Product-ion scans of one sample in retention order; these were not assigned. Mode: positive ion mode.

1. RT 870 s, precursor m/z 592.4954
- top [60-100%]: 298.2922
- high [25-60%]: 321.1831,574.4414
- mid [5-25%]: 382.2199
- low [0-5%]: 265.1098,299.2805,316.3120,575.4174

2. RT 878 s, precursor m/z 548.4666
- top [60-100%]: 270.2503
- mid [5-25%]: 219.1470,305.1267,492.3493,530.3838
- low [0-5%]: 270.8574,288.2530,394.4558

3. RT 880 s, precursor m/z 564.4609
- top [60-100%]: 270.2445,508.3579
- high [25-60%]: 546.3877
- mid [5-25%]: 237.0977,265.1132,507.3792
- low [0-5%]: 221.0957,270.9141,288.2428,321.1265,338.1396,382.1956,450.2778,536.4200

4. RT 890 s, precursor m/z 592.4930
- top [60-100%]: 298.2610
- high [25-60%]: 321.1862,574.4357
- low [0-5%]: 265.1061,299.2723,382.2218,536.4406,575.4266

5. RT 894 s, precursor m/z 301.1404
- top [60-100%]: 245.1073,283.2533
- high [25-60%]: 255.2217,259.2533
- mid [5-25%]: 106.0284,161.1892,181.1797,182.1884,189.0155,227.2387,240.0095,240.9745,273.3048,284.3150

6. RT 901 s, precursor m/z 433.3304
- top [60-100%]: 141.0956,275.0525,289.0579
- high [25-60%]: 85.1088,127.0564,148.9747
- mid [5-25%]: 99.1000,293.0821,307.2365,320.9546,322.9370,415.2551
- low [0-5%]: 166.9385,416.2437

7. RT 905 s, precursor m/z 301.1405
- top [60-100%]: 241.1932,245.2579,283.1826
- high [25-60%]: 240.2540
- mid [5-25%]: 149.1554,189.0891,218.7803,223.0665,237.1260,257.0443,259.1242,265.0769,282.1927,284.2245

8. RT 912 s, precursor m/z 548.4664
- top [60-100%]: 270.2755
- high [25-60%]: 219.1845
- mid [5-25%]: 305.1600,492.4003
- low [0-5%]: 270.9250,272.2852,474.4227,530.4546

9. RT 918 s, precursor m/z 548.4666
- top [60-100%]: 270.1949
- high [25-60%]: 219.1262
- mid [5-25%]: 305.1631,492.3581,530.4374
- low [0-5%]: 270.8802,529.5137

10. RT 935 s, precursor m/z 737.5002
- top [60-100%]: 184.0733
- mid [5-25%]: 227.2004,255.2312,256.2354,553.4771,554.3983,554.4763
- low [0-5%]: 146.9823,185.0780,206.1453,228.2013,255.9023,277.7338,656.6080

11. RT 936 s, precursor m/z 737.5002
- top [60-100%]: 677.3640
- high [25-60%]: 184.0435,255.1235,596.4634,678.4722,719.4178
- mid [5-25%]: 227.2337,554.4276,595.5241,652.2614,676.2363,679.4197,702.5420,720.4261

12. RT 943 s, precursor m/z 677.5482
- top [60-100%]: 184.0733
- high [25-60%]: 185.0768
- mid [5-25%]: 186.0776
- low [0-5%]: 124.9996

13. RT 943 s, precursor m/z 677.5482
- top [60-100%]: 184.1216
- mid [5-25%]: 185.0084,658.5134
- low [0-5%]: 186.0124,659.5269

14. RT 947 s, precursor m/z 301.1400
- top [60-100%]: 245.0898,255.0413,283.1798
- high [25-60%]: 159.0970,240.1335,258.2083,272.2946,282.3141,284.2556
- mid [5-25%]: 133.0826,177.1078,189.0483,243.0589,273.1907

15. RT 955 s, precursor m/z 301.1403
- top [60-100%]: 240.2293,245.0278,283.3086
- high [25-60%]: 241.2172,259.1108
- mid [5-25%]: 171.1289,189.0360,216.8237,223.0587,227.1368,255.3018,256.9973,265.0863,284.2491

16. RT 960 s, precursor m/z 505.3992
- top [60-100%]: 487.5458,496.7392
- high [25-60%]: 497.5667
- mid [5-25%]: 273.8178,343.2703,362.2889,371.0002,378.1242,443.3416,446.1804,460.4500,461.0919,469.2699,477.5692

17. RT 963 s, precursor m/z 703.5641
- top [60-100%]: 184.0924
- mid [5-25%]: 184.9228,684.5214
- low [0-5%]: 185.9457,685.5136

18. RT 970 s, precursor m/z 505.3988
- top [60-100%]: 487.3983,497.1027
- mid [5-25%]: 257.1920,349.1658,393.1924,411.4947,414.9979,417.0914,431.4255,445.2635,446.1204,469.4734,473.3703,488.3020

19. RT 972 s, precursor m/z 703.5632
- top [60-100%]: 184.0763
- mid [5-25%]: 185.0368,684.5739
- low [0-5%]: 186.1026,685.5774

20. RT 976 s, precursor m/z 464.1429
- top [60-100%]: 343.0153
- high [25-60%]: 361.0260,431.0876
- mid [5-25%]: 147.0648,149.0447,236.2369,341.0197,342.0172,359.0285,360.0300
- low [0-5%]: 151.0432,214.9742,225.0590,254.1240

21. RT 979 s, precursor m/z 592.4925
- top [60-100%]: 298.3159
- mid [5-25%]: 265.1416,536.4299,574.4929
- low [0-5%]: 221.1148,298.9634,316.3051,321.1777

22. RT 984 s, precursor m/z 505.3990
- top [60-100%]: 487.5096,496.9539
- high [25-60%]: 445.1463
- mid [5-25%]: 191.0504,266.8205,341.1223,447.1615,469.0573,469.8029,475.2624,485.2137,486.7759,488.4465,496.0109

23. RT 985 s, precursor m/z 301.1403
- top [60-100%]: 219.0125,240.2568,245.0613,283.1223
- high [25-60%]: 255.3120,282.2356,284.2654
- mid [5-25%]: 165.1391,171.1028,227.0316,242.0541,257.1342,271.3156,273.1474

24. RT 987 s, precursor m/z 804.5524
- top [60-100%]: 184.0085
- mid [5-25%]: 744.5109,745.4879
- low [0-5%]: 221.9806,494.2525,550.3788,620.4843,621.4822,703.5497,743.5657

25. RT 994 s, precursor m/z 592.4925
- top [60-100%]: 298.2948,536.4593
- mid [5-25%]: 265.1445,535.5809,574.4916
- low [0-5%]: 221.1260,237.1588,299.2934,316.3417,478.3854,537.4045,564.5132,575.4942

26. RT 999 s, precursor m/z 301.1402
- top [60-100%]: 245.1799,283.0894
- high [25-60%]: 240.2004,259.1558,284.1497
- mid [5-25%]: 149.1419,171.0635,173.1740,189.0824,205.1587,207.0807,223.1721,241.0398,269.2100

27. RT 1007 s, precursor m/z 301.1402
- top [60-100%]: 245.1089,283.1107
- high [25-60%]: 214.9881,240.0902,282.3191,284.2851
- mid [5-25%]: 157.1750,170.8662,187.1082,227.2382,241.0088,255.2899,269.2543,272.2497

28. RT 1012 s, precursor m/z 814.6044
- top [60-100%]: 184.0733,631.4689
- mid [5-25%]: 146.9816,609.4872,755.4623
- low [0-5%]: 104.1068,124.9995,297.9313,359.9961,377.1949,474.2199,496.1767,513.2412,796.5772

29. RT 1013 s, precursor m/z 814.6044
- top [60-100%]: 755.5177
- mid [5-25%]: 184.0743,631.5051,756.5957
- low [0-5%]: 782.6812,796.7694

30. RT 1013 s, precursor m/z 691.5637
- top [60-100%]: 184.0733
- high [25-60%]: 185.0767
- mid [5-25%]: 186.0775
- low [0-5%]: 124.9997

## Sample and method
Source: Homo sapiens
Run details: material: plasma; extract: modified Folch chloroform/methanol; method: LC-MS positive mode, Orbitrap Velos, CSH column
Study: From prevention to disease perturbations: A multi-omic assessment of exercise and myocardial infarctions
